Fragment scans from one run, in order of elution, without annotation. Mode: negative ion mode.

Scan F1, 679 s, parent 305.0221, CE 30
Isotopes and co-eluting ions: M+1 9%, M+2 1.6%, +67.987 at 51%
VS, >50%: 141.015. W, <4%: 141.050.

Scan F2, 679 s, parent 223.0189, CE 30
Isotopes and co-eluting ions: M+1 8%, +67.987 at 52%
VS, >50%: 141.015. W, <4%: 99.005,141.050.

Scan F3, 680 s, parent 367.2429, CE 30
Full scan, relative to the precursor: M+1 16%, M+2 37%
VS, >50%: 202.986,217.002. S, 15-50%: 174.991. M, 4-15%: 160.975,203.020,217.038,312.102.

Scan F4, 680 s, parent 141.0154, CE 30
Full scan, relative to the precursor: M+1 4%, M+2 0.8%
VS, >50%: 71.156,100.115,101.135.

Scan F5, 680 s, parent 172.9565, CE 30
VS, >50%: 154.946. S, 15-50%: 172.957.

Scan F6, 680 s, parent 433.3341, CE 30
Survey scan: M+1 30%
VS, >50%: 90.570,118.968,203.027,225.913,250.393.

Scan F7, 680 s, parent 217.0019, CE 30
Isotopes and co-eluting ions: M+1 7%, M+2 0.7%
VS, >50%: 174.991,217.002. M, 4-15%: 132.980,197.193.

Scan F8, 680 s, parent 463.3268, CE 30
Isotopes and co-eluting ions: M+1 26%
VS, >50%: 217.002. S, 15-50%: 403.305. M, 4-15%: 174.992,217.038.

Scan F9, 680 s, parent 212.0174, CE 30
VS, >50%: 148.112. S, 15-50%: 92.049,136.042,141.000,146.096,156.011. M, 4-15%: 134.026,199.224.

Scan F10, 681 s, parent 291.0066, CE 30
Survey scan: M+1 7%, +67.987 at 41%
VS, >50%: 127.000. S, 15-50%: 141.015. M, 4-15%: 127.036. W, <4%: 141.051,232.924.

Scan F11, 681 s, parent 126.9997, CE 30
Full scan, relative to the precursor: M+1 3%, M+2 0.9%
VS, >50%: 75.950,101.649.

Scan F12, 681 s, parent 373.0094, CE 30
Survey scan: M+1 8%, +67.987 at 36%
VS, >50%: 127.000,141.015. M, 4-15%: 127.036,141.052,331.266.

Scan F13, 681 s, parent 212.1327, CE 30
VS, >50%: 148.112. S, 15-50%: 92.049,136.042,141.000,146.096,156.011. M, 4-15%: 134.027.

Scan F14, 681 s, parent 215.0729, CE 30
VS, >50%: 215.073. S, 15-50%: 154.946. M, 4-15%: 147.099,149.115,172.957,196.994. W, <4%: 143.999.

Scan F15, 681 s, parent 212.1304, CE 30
VS, >50%: 148.112. S, 15-50%: 92.049,136.042,141.000,146.096,156.011. M, 4-15%: 134.027.

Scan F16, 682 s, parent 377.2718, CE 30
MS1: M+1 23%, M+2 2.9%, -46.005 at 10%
VS, >50%: 198.977. S, 15-50%: 125.868,125.878,316.874.

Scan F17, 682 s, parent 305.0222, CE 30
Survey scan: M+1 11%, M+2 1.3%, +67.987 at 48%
VS, >50%: 141.015. M, 4-15%: 141.050.

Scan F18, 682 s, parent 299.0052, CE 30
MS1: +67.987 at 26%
VS, >50%: 217.002. S, 15-50%: 174.991. M, 4-15%: 184.042,185.043. W, <4%: 217.040.

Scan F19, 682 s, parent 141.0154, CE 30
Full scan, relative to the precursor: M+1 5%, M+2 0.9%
VS, >50%: 70.789,96.152.

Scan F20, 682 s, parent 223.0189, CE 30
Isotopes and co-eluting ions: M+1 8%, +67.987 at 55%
VS, >50%: 141.015. M, 4-15%: 99.005.

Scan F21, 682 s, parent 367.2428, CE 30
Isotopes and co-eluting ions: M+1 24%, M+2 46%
VS, >50%: 202.986,217.002. S, 15-50%: 174.991. M, 4-15%: 160.976,217.038,248.194.

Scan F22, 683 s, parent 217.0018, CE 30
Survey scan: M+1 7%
VS, >50%: 174.991,217.002. M, 4-15%: 132.980. W, <4%: 156.942.

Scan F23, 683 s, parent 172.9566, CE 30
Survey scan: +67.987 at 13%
VS, >50%: 154.946. S, 15-50%: 172.957.

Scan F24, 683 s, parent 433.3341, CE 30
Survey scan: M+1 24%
VS, >50%: 74.077,92.100,104.952,118.968,192.959,203.024,315.666,404.101.

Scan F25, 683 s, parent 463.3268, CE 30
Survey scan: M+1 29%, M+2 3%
VS, >50%: 217.002. M, 4-15%: 174.991,199.216,217.038,265.213,299.005,364.886,403.306.

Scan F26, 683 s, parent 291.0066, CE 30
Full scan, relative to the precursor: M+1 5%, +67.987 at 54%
VS, >50%: 127.000. S, 15-50%: 141.015. M, 4-15%: 232.924.

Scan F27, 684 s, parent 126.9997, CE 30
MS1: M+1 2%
VS, >50%: 72.419.

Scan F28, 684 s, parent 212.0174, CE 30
VS, >50%: 148.112. S, 15-50%: 92.049,136.042,141.000,146.096,156.011. M, 4-15%: 134.027,198.033.

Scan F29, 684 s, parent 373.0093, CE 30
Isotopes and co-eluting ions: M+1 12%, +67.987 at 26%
VS, >50%: 127.000,141.015. M, 4-15%: 331.267.

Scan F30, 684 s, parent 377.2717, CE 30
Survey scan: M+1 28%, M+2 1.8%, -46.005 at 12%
VS, >50%: 101.012,159.979,198.969,198.987,216.879,241.255,251.024,303.851,304.220.

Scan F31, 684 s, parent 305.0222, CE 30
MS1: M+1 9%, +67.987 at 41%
VS, >50%: 141.015. W, <4%: 141.050.

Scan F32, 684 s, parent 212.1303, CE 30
VS, >50%: 148.112. S, 15-50%: 92.049,136.042,141.000,146.096,156.011. M, 4-15%: 134.026.

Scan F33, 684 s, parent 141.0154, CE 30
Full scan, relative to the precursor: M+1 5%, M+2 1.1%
VS, >50%: 78.730,99.123,132.916.

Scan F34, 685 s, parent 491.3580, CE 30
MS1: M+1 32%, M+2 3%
VS, >50%: 391.234,409.245. S, 15-50%: 103.020,144.176,176.986,279.241.

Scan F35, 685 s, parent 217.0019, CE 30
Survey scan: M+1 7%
VS, >50%: 174.991,217.002. M, 4-15%: 132.981. W, <4%: 156.942.

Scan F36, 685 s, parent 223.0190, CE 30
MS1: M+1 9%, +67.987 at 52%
VS, >50%: 141.015. M, 4-15%: 99.005.

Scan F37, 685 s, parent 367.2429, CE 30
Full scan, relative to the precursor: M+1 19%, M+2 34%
VS, >50%: 202.987,217.002. S, 15-50%: 174.991. M, 4-15%: 194.783.

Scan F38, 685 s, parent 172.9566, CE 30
VS, >50%: 154.946. S, 15-50%: 172.957.

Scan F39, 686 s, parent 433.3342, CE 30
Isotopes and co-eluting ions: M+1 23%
VS, >50%: 104.953,118.968,129.981,315.229,331.265.

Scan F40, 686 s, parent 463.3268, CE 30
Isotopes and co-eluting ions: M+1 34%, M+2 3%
VS, >50%: 217.002. S, 15-50%: 403.305. M, 4-15%: 160.109,174.991,199.215,199.234,217.038,236.230,299.005,304.204,334.847.

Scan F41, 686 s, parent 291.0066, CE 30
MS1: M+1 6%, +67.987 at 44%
VS, >50%: 127.000. S, 15-50%: 141.015. M, 4-15%: 232.924. W, <4%: 127.036,199.087.

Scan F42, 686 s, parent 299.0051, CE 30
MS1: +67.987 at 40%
VS, >50%: 217.002. S, 15-50%: 174.991. M, 4-15%: 184.042,185.044.

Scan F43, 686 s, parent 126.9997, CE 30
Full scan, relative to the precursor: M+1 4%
VS, >50%: 89.709,104.691.

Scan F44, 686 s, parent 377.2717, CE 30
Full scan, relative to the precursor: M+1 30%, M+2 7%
VS, >50%: 198.039. S, 15-50%: 139.884,304.217,328.126,345.938.

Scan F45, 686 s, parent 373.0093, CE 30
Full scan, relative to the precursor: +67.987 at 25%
VS, >50%: 127.000,141.015. S, 15-50%: 331.266. M, 4-15%: 127.036,141.052,209.003.

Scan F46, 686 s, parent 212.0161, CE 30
VS, >50%: 148.112. S, 15-50%: 92.049,136.042,141.000,146.096,156.011. M, 4-15%: 134.027.

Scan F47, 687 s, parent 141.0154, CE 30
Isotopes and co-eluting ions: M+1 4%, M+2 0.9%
VS, >50%: 76.069,79.095,80.115,87.886,89.073,91.912,105.056,124.906,130.864,136.885.

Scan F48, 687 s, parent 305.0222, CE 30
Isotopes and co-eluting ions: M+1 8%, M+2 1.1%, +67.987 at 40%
VS, >50%: 141.015. M, 4-15%: 141.050.

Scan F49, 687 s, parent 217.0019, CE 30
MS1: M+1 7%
VS, >50%: 174.991,217.002. M, 4-15%: 132.981. W, <4%: 156.943.

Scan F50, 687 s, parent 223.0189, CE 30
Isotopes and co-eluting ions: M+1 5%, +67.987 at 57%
VS, >50%: 141.015. M, 4-15%: 99.005. W, <4%: 141.050.

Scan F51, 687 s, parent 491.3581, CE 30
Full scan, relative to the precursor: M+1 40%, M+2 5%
VS, >50%: 391.235,409.243. S, 15-50%: 128.856,162.971,177.934,203.017,203.037,470.301. M, 4-15%: 129.126.

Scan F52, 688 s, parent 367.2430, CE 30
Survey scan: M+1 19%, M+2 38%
VS, >50%: 202.986,217.002. S, 15-50%: 174.992. M, 4-15%: 199.149,203.022.

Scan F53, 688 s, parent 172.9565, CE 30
VS, >50%: 154.946. S, 15-50%: 172.957.

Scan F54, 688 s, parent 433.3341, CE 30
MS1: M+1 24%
VS, >50%: 101.009,118.968,202.975,203.035,331.263.

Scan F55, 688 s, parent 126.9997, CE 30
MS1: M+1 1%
VS, >50%: 97.554,98.791,107.516,121.877.

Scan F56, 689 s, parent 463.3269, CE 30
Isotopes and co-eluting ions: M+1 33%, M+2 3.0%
VS, >50%: 217.002. S, 15-50%: 199.223,217.039,403.306. M, 4-15%: 150.078,174.991,273.041,299.003,304.224.

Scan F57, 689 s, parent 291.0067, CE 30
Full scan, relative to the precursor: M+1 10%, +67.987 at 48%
VS, >50%: 127.000. S, 15-50%: 141.015. M, 4-15%: 141.052. W, <4%: 127.036.

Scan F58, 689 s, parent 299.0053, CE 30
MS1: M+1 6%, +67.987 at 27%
VS, >50%: 217.002. S, 15-50%: 174.991. M, 4-15%: 184.042,185.044. W, <4%: 217.040.

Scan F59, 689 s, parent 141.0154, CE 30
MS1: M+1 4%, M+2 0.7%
VS, >50%: 108.449,133.753.

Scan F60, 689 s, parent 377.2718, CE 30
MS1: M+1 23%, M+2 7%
VS, >50%: 196.919. S, 15-50%: 304.223. M, 4-15%: 122.194,206.386.

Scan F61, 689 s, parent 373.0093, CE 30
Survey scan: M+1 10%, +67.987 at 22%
VS, >50%: 127.000,141.015. M, 4-15%: 141.052,331.266.

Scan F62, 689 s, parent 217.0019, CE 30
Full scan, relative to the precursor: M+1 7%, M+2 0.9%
VS, >50%: 174.991,217.002. M, 4-15%: 132.980. W, <4%: 156.942.

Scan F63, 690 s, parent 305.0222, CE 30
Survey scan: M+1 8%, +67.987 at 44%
VS, >50%: 141.015. W, <4%: 141.051.

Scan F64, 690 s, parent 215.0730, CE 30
VS, >50%: 215.073. S, 15-50%: 154.946. M, 4-15%: 147.100,149.115,172.956,196.992. W, <4%: 143.999.

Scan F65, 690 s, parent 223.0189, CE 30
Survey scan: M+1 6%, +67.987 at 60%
VS, >50%: 141.015. M, 4-15%: 99.005.

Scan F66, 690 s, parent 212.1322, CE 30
VS, >50%: 148.112. S, 15-50%: 92.049,136.042,141.000,146.096,156.011. M, 4-15%: 134.027.

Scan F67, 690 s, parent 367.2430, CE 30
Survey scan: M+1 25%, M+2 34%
VS, >50%: 202.986,217.002. S, 15-50%: 174.991. M, 4-15%: 71.093,160.976,181.817,201.177,217.038,298.165.

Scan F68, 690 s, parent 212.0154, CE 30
VS, >50%: 148.112. S, 15-50%: 92.049,136.042,141.000,146.096,156.011. M, 4-15%: 134.027.

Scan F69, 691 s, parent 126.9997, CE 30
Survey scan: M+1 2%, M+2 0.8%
VS, >50%: 75.817,102.377,117.253.

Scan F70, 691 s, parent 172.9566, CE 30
VS, >50%: 154.946. S, 15-50%: 172.957.

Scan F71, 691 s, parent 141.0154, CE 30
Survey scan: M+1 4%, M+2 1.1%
VS, >50%: 89.622,91.411.

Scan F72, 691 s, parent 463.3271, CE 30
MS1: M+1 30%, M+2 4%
VS, >50%: 217.002. S, 15-50%: 174.992,199.225,217.039,403.307.

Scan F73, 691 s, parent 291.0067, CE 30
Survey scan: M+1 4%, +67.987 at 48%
VS, >50%: 127.000. S, 15-50%: 141.015. M, 4-15%: 127.036. W, <4%: 141.052,232.925.

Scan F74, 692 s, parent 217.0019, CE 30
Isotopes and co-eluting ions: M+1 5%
VS, >50%: 174.991,217.002. W, <4%: 132.981,156.942.

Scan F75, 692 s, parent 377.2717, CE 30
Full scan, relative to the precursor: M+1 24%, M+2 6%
VS, >50%: 196.928. S, 15-50%: 159.904,212.916,309.983.

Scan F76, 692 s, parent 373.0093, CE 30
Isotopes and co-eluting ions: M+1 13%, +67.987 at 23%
VS, >50%: 127.000,141.015. M, 4-15%: 141.051,209.003,331.265. W, <4%: 127.036.

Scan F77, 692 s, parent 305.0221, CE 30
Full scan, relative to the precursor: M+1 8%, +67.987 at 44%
VS, >50%: 141.015. M, 4-15%: 141.052.

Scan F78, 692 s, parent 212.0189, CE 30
VS, >50%: 148.112. S, 15-50%: 92.049,136.042,141.000,146.096,156.011. M, 4-15%: 134.027.

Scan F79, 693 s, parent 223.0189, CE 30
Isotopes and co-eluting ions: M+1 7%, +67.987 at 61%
VS, >50%: 141.015. M, 4-15%: 99.005. W, <4%: 141.052.

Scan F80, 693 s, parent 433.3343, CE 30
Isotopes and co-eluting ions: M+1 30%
VS, >50%: 88.973,112.081,118.968,203.026.

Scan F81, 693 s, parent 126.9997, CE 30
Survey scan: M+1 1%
VS, >50%: 78.678,90.735,101.561,102.381.

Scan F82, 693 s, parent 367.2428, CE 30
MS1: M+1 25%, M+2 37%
VS, >50%: 202.986,217.002. S, 15-50%: 174.991. M, 4-15%: 160.974,175.790,200.253,217.039.

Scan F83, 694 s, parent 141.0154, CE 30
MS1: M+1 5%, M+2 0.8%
VS, >50%: 75.159,86.885.

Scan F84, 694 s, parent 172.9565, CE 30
VS, >50%: 154.946. S, 15-50%: 172.957.

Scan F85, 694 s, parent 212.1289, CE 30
VS, >50%: 148.112. S, 15-50%: 92.049,136.042,141.000,146.096,156.011. M, 4-15%: 134.027.

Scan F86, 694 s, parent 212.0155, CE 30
VS, >50%: 148.112. S, 15-50%: 92.049,136.042,141.000,146.096,156.011. M, 4-15%: 134.027,212.014.

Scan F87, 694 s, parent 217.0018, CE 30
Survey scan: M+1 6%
VS, >50%: 174.991,217.002. W, <4%: 132.981.

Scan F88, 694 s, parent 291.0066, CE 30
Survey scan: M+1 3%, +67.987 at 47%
VS, >50%: 127.000. S, 15-50%: 141.015. M, 4-15%: 141.052,197.182. W, <4%: 127.036.

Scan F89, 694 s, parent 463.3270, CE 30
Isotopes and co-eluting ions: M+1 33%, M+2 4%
VS, >50%: 217.002. S, 15-50%: 217.039,403.306. M, 4-15%: 174.991,199.087,299.007,304.212,331.263,379.669.

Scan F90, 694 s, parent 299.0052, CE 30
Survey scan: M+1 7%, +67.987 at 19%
VS, >50%: 217.002. S, 15-50%: 174.991. M, 4-15%: 184.042,185.044. W, <4%: 217.040.

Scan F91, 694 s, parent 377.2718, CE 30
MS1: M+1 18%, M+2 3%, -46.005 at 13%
VS, >50%: 196.923. S, 15-50%: 70.095,294.890,374.446.

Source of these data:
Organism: Homo sapiens
Mass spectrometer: Thermo Q Exactive Plus Orbitrap
Material: jejunum lumen supernatant
Method: CSH, negative mode
Time: time point 16
Sample: factor: Time point 16
Study: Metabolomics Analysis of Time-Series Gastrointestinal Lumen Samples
